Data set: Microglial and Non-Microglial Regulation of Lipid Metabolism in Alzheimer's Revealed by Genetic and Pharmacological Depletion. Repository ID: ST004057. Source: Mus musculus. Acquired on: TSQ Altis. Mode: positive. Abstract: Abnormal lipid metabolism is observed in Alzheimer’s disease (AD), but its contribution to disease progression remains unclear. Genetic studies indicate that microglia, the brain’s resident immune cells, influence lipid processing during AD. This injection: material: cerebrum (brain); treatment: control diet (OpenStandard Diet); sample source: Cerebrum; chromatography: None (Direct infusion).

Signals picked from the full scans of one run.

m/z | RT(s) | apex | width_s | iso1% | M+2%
796.5 | 2 | 2.5e6 | 3 | - | -
797.4 | 2 | 2.1e6 | 3 | - | -
756.1 | 4 | 1.5e5 | 9 | - | -
676.0 | 5 | 2.6e5 | 3 | - | -
666.0 | 5 | 1.8e5 | 8 | - | -
786.5 | 6 | 1.9e6 | 3 | 32 | -
780.1 | 6 | 2.5e5 | 10 | - | -
826.6 | 7 | 2.4e5 | 6 | - | -
712.8 | 9 | 1.4e5 | 9 | - | -
686.6 | 10 | 2.0e5 | 6 | - | -
752.0 | 10 | 1.8e5 | 5 | - | -
777.9 | 10 | 1.5e5 | 6 | - | -
699.6 | 10 | 1.4e5 | 6 | - | -
753.7 | 12 | 1.5e5 | 7 | - | -
718.2 | 13 | 2.0e6 | 3 | - | -
719.3 | 13 | 1.9e6 | 3 | - | -
717.3 | 13 | 1.5e6 | 3 | - | -
848.7 | 13 | 1.6e5 | 5 | - | -
689.2 | 16 | 5.2e6 | 3 | 14 | -
688.4 | 16 | 8.7e5 | 3 | - | -
